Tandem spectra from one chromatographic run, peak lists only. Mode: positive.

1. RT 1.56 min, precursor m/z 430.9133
149.022:100 157.083:24 188.070:23 159.091:18 311.166:14 210.053:14 298.116:13 211.145:12 150.029:12 217.118:11 205.100:11 198.033:10 218.118:10 309.150:10 129.107:9 107.046:9 143.008:9 110.072:9

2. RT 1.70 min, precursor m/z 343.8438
110.070:100 130.063:39 129.100:34 155.080:28 111.073:24 341.181:19 130.085:17 244.165:16 115.086:14 198.146:14 99.007:14 274.155:13 153.069:13 147.113:12 340.176:11 184.109:11 133.083:10 197.104:10

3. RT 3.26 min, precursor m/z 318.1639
286.166:100 244.165:56 300.170:43 255.114:27 199.116:24 227.118:21 129.101:20 147.112:18 120.079:13 318.164:11 130.084:11 217.134:8 245.168:8 226.154:8 181.098:7 125.069:7 301.171:7 153.101:7

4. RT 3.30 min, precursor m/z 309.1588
227.085:100 120.079:70 171.059:64 102.036:53 129.101:33 199.054:17 130.032:17 244.168:15 199.091:14 228.090:13 181.096:13 147.112:11 100.047:11 158.027:9 227.139:9 174.083:9 101.999:9 130.065:8

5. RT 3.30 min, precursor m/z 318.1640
286.165:100 244.165:76 300.170:50 199.115:33 255.112:31 227.118:30 147.111:25 129.101:21 130.085:14 120.080:12 181.097:11 217.133:11 245.168:10 318.164:10 301.174:9 153.101:9 226.155:8 287.167:8

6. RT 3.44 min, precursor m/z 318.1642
286.165:100 244.165:58 300.170:41 255.112:29 199.115:27 227.118:23 147.111:21 129.101:16 120.079:13 318.165:11 217.133:10 245.169:8 130.085:8 301.173:7 125.070:7 181.097:7 226.156:7 264.137:7

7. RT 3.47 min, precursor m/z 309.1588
171.059:100 227.085:93 120.079:56 102.035:35 244.166:26 101.999:16 199.054:16 130.084:14 129.101:13 103.052:13 147.111:12 172.062:12 115.086:11 100.047:9 199.089:9 181.097:7 121.084:6 110.069:6

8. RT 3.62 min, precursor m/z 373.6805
142.121:100 162.148:20 185.164:20 213.159:17 261.218:10 129.101:9 127.112:9 143.124:6 144.138:6 120.080:5 124.111:4 185.080:4 346.724:4 243.206:4 244.167:3 110.070:3 157.096:3

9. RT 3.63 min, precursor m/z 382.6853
244.165:100 167.081:39 259.074:32 196.060:30 341.682:29 217.133:25 195.076:23 147.112:20 102.053:19 245.168:15 185.092:15 226.154:11 350.687:11 382.686:11 342.183:11 129.101:11 245.127:10 213.087:10

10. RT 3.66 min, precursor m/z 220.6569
120.080:100 119.047:36 165.053:33 105.042:29 104.048:25 121.064:24 105.032:21 96.992:21 103.974:20 128.059:20 118.065:19 129.105:18 105.070:17 152.058:17 117.068:17 149.992:16 128.105:15 215.071:15

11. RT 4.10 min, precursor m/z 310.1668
244.165:100 104.051:83 147.112:24 217.133:22 129.101:15 245.168:14 120.079:13 226.155:10 245.128:9 130.085:9 245.149:6 105.055:4 286.166:4 106.047:4 181.075:3 218.136:3 300.170:3

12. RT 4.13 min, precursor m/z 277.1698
211.144:100 244.129:60 183.149:53 130.049:48 147.075:38 227.102:29 169.132:18 197.128:16 115.085:13 212.146:9 98.058:8 126.054:7 184.151:6 264.208:5 136.074:5 144.079:5 101.069:5 148.079:4

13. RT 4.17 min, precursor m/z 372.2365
372.237:100 279.198:29 279.700:10 142.121:7 159.092:6 188.070:5 244.166:5 126.102:4 205.096:3 167.082:3 112.086:3 211.144:2 115.085:2 213.160:2 342.712:2 129.101:2 195.076:2 256.194:2

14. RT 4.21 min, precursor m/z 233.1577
186.054:100 187.056:26 183.113:26 130.064:20 159.092:18 233.160:16 144.044:12 181.097:11 115.085:10 132.078:10 188.150:10 129.101:7 188.069:7 145.045:7 143.951:7 225.168:6 126.101:6 217.165:6

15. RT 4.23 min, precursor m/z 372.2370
372.237:100 279.197:29 279.699:8 188.070:6 159.092:5 142.122:3 126.101:3 205.097:3 230.165:2 342.714:2 256.211:2 284.208:2 280.199:2 301.234:1 239.186:1 363.723:1 112.085:1 253.166:1

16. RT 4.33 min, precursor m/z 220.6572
165.055:100 121.064:83 120.078:51 175.087:39 149.021:34 135.052:32 130.064:32 144.077:31 115.002:28 131.048:28 166.058:24 180.077:24 128.070:21 213.158:21 115.057:20 98.077:20 168.113:20 204.097:20

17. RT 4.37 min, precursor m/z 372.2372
372.237:100 142.121:32 279.198:23 213.159:8 244.166:8 279.699:7 167.081:5 185.165:5 188.070:5 159.092:3 233.095:3 185.092:3 223.156:3 126.101:2 143.125:2 205.097:2 342.713:2 270.192:2

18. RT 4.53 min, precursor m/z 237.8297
159.092:100 237.831:68 126.101:35 132.079:33 112.085:27 158.083:21 130.064:17 221.159:16 188.151:15 115.085:13 120.080:13 188.070:12 225.171:12 157.107:9 137.022:9 142.064:8 144.078:7 160.094:7

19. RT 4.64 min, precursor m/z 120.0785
103.053:100 118.062:45 120.079:27 105.044:19 117.055:15 102.043:11 104.053:10 109.944:8 105.067:5 103.032:3

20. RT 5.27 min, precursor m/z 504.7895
230.113:100 116.069:26 229.156:25 229.097:13 501.784:13 379.747:11 504.788:10 392.217:9 231.116:9 136.075:8 226.118:8 379.243:8 244.130:7 128.070:6 438.271:6 173.126:6 211.145:5 261.123:5

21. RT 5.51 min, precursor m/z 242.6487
120.077:100 98.058:57 154.072:52 130.065:49 155.080:47 217.137:46 107.047:37 121.082:36 115.054:30 131.048:29 105.068:28 186.048:25 147.078:25 146.051:24 96.042:23 98.093:22 117.070:21 227.105:21

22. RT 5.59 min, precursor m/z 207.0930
137.022:100 106.027:67 123.054:15 177.102:13 109.026:13 138.026:9 136.038:8 107.011:7 135.054:6 107.031:4 108.043:4 194.045:3

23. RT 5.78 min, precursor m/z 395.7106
383.230:100 306.221:93 391.197:76 229.155:72 116.069:71 120.079:68 136.074:57 226.119:50 185.165:49 233.128:46 213.159:45 188.071:43 159.091:39 245.128:39 392.250:39 166.086:36 217.134:34 383.730:32

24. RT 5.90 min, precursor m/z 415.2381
393.243:100 393.743:48 300.203:29 149.022:25 379.245:20 392.252:10 384.236:10 300.705:9 188.070:9 159.091:8 415.239:8 229.153:8 394.245:8 116.069:7 379.746:7 205.099:5 127.145:5 392.755:4

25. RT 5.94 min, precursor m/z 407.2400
116.069:100 120.079:46 407.240:41 130.063:37 157.062:34 391.226:29 249.098:29 132.077:25 195.112:24 217.130:24 327.706:23 159.092:22 172.111:22 142.085:21 320.218:21 405.221:20 136.072:20 98.060:20

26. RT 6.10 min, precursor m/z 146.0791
103.053:100 115.054:55 144.079:53 95.047:45 117.065:32 118.065:28 131.044:23 126.968:23 100.070:22 119.066:21 118.939:20 128.061:17 111.062:16 130.066:16 142.839:13 120.977:13 102.044:11 129.049:11

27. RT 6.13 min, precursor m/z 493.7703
116.069:100 235.144:24 183.149:21 136.075:18 155.081:18 217.134:16 337.227:16 245.128:15 360.190:14 399.202:13 229.155:12 263.138:11 365.219:11 211.145:9 120.079:9 151.038:7 252.133:6 110.069:6

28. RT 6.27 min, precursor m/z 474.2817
185.165:100 262.130:88 213.160:65 361.198:14 263.131:9 245.102:9 215.138:9 186.168:8 100.074:8 231.149:8 360.192:7 308.159:6 214.162:6 116.069:6 174.126:6 474.279:5 259.143:5

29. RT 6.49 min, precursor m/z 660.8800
344.181:100 376.186:26 345.184:19 395.267:16 229.155:15 261.124:15 583.325:14 227.103:12 296.197:12 116.069:11 244.127:11 230.114:9 287.176:9 377.187:9 197.129:8 660.882:7 342.182:7 233.128:7

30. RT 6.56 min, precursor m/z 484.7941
297.186:100 345.713:85 132.101:73 397.243:26 116.069:25 473.277:25 230.114:22 346.217:21 297.687:21 229.153:21 245.128:20 379.248:17 298.177:14 124.110:14 215.138:14 419.245:13 120.080:12 376.223:11

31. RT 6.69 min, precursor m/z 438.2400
406.241:100 438.241:94 183.080:51 406.742:36 255.112:22 308.161:20 120.080:17 155.084:15 407.247:14 217.135:13 184.083:13 116.070:13 387.263:13 227.117:12 413.279:12 181.097:11 157.065:11 229.155:8

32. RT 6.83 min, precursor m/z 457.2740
457.274:100 157.064:22 364.234:11 307.693:6 360.191:5 364.736:4 158.069:3 263.138:3 124.110:3 205.097:2 213.160:2 298.689:2 308.158:2 423.284:2 116.070:2 188.068:2 159.092:2 142.122:2

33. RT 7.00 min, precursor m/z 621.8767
383.229:100 229.155:98 124.111:76 326.208:55 213.160:49 116.069:39 612.877:30 336.265:30 142.122:29 613.378:27 619.290:26 384.229:22 185.165:22 230.186:15 245.127:15 244.126:13 170.080:13 337.265:12

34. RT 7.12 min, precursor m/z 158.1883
128.061:100 155.060:19 129.067:18 127.053:15 102.045:10 126.044:6 115.053:4

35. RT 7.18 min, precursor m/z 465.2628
157.065:100 465.269:55 155.084:41 183.080:35 463.275:32 371.246:30 448.272:25 159.091:24 448.766:20 370.232:19 115.087:18 146.060:16 188.071:16 151.037:16 176.106:16 308.158:16 263.140:15 343.157:15

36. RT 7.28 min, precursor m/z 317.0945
116.015:100 214.068:48 144.009:43 162.021:43 317.093:35 156.079:29 188.072:18 181.090:16 117.018:15 128.060:14 215.074:14 129.068:13 128.140:12 105.069:12 116.069:11 216.071:10 182.066:10 217.044:9

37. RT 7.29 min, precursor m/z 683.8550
267.137:100 230.113:78 268.141:22 225.092:18 229.154:17 365.217:17 245.112:17 116.069:15 263.139:15 594.326:14 269.153:14 360.193:12 227.102:11 550.788:9 551.795:9 595.331:9 224.081:8 188.094:7

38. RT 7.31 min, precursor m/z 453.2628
453.263:100 436.269:36 436.771:17 341.706:17 342.207:10 147.079:8 437.274:7 343.229:7 360.224:6 188.071:5 205.096:5 322.177:4 159.092:4 151.038:4 119.084:3 333.174:3 116.068:3 112.085:2

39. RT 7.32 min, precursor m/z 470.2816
470.282:100 155.084:60 183.081:56 377.241:28 157.064:17 156.089:16 377.744:15 205.097:14 188.072:13 308.159:13 320.704:11 147.076:11 468.264:10 146.094:10 128.071:9 398.285:9 170.081:8 312.194:8

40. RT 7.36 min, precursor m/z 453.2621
453.262:100 436.270:31 185.078:31 341.706:20 436.772:19 147.079:8 360.222:7 322.175:7 343.227:6 295.130:6 200.092:5 151.038:5 342.208:4 188.071:4 427.755:3 308.158:3 437.272:3 148.110:3

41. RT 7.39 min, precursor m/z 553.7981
116.069:100 230.113:89 133.083:50 124.081:39 269.154:37 267.141:35 295.132:34 365.220:31 213.158:25 227.104:24 155.079:24 229.152:22 244.129:21 337.222:21 360.193:21 211.144:19 252.134:19 124.111:18

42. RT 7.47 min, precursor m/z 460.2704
460.271:100 443.277:29 348.714:17 443.778:15 367.230:6 349.214:6 350.236:6 444.281:5 147.079:4 188.070:4 333.174:3 367.731:3 293.694:3 159.092:3 126.102:3 253.166:2 350.738:2 148.111:2

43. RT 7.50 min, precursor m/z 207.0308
191.001:100 207.032:65 133.012:41 118.996:39 135.044:35 192.004:28 115.001:25 137.005:24 192.999:21 154.073:21 98.058:20 134.015:15 185.924:14 164.986:14 194.001:13 159.039:13 145.051:12 153.062:11

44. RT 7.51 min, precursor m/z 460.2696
460.270:100 443.277:29 443.778:16 348.713:12 350.237:6 349.215:5 444.279:4 367.230:4 147.079:3 333.174:3 188.071:3 350.739:2 126.101:2 205.096:2 148.111:2 293.694:2 367.732:2 159.092:2

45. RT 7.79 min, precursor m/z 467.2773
450.285:100 467.278:100 202.086:53 355.721:45 450.786:36 346.237:33 219.112:28 159.092:26 147.079:25 451.286:21 244.130:19 356.224:19 112.085:17 195.148:16 126.100:15 253.164:14 356.726:13 148.112:12

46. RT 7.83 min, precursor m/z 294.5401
282.722:100 188.070:62 257.154:55 279.205:46 283.221:44 159.092:33 130.064:26 146.059:20 112.085:17 205.097:14 191.174:13 115.084:12 134.130:12 170.060:11 208.205:10 253.166:10 258.159:10 157.108:9

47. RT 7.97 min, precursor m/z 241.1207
212.082:100 107.048:71 120.080:71 167.085:52 103.052:46 141.068:45 105.068:39 115.051:34 129.068:32 152.062:29 241.122:29 211.074:28 163.076:26 155.082:26 165.070:24 154.073:23 143.083:22 177.067:21

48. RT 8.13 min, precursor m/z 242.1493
238.216:100 105.068:91 98.057:68 120.080:60 130.062:58 135.077:37 154.073:35 184.204:34 109.100:34 152.105:33 239.219:32 112.020:31 157.060:30 143.083:27 196.168:24 160.860:23 240.264:23 103.051:23

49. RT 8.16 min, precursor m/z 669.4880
213.159:100 669.493:90 227.175:74 326.244:66 133.084:66 230.113:59 185.165:44 199.180:34 102.066:29 439.328:24 177.112:23 124.079:22 327.247:20 231.169:20 425.318:19 312.229:18 153.103:16 340.259:16

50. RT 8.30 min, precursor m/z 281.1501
240.233:100 281.149:23 201.045:15 129.068:12 279.092:8 134.015:7 176.004:5 109.101:4 158.001:4 136.084:4 141.109:4 158.989:4 195.009:4 224.113:4 130.074:4 128.960:4 131.072:4 144.086:4

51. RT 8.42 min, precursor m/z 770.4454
770.448:100 514.307:21 367.238:21 229.154:18 298.180:18 270.185:17 542.300:15 515.310:8 133.085:6 256.133:6 368.240:6 395.234:5 543.304:5 271.187:4 325.193:3 309.195:3 299.183:3 351.244:3

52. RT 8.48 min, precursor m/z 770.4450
770.448:100 367.238:20 514.306:19 133.085:17 229.156:16 270.186:15 298.180:15 768.434:14 542.302:10 177.111:7 512.291:6 383.230:6 395.234:5 543.304:5 256.133:5 299.183:5 365.223:4 368.238:4

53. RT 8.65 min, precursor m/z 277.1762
277.177:100 201.045:45 217.122:32 95.084:22 129.070:22 144.080:21 273.183:21 274.185:19 141.070:17 107.084:14 142.952:14 117.069:13 155.083:13 181.096:12 275.194:12 175.073:12 130.951:11 143.054:11

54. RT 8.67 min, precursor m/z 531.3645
277.177:100 278.181:11 133.084:11 177.112:5 131.087:5 124.079:4 295.187:4 102.066:4 109.073:4

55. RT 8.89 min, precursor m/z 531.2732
133.085:100 109.074:55 124.079:53 102.066:52 177.113:43 131.087:42 103.073:24 119.084:24 153.100:23 146.092:22 101.057:19 147.101:16 129.090:14 160.109:12 155.082:12 158.092:12 117.089:11 229.155:10

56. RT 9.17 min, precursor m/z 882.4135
379.166:100 159.091:88 318.181:66 136.075:56 351.170:51 350.150:48 667.321:34 565.244:30 882.417:27 583.256:27 301.154:23 191.080:20 322.155:20 373.168:17 668.327:17 380.169:16 536.228:14 397.176:14

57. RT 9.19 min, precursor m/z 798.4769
360.192:100 798.481:57 411.299:47 133.084:30 439.297:27 361.194:26 312.232:26 437.192:21 263.139:18 412.305:14 160.110:9 129.091:9 146.090:9 229.155:8 147.099:8 109.074:8 102.065:8 191.129:7

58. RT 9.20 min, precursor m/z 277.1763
201.046:100 167.059:56 95.082:34 107.085:30 249.122:25 153.971:23 151.981:21 199.042:21 145.041:21 271.976:20 173.075:19 119.080:19 135.116:18 248.185:18 140.983:18 220.050:18 188.999:17 244.206:17

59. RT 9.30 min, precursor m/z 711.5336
227.175:100 340.259:70 199.180:57 711.537:52 453.343:30 133.085:26 229.154:24 177.112:22 259.201:20 341.263:17 228.178:16 440.251:16 425.346:15 566.429:15 146.116:15 109.073:14 147.101:13 485.371:10

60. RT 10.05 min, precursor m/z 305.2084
305.208:100 110.070:21 96.096:17 115.039:17 103.052:16 160.986:14 131.993:12 190.870:12 169.068:12 222.095:12 142.981:11 224.064:11 140.922:11 155.952:11 169.936:11 109.061:10 95.082:10 269.985:10

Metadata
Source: Photorhabdus
Mass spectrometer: impact
Preparation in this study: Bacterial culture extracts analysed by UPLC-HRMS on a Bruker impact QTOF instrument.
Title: Xenorhabdus Photorhabdus GoetheUni
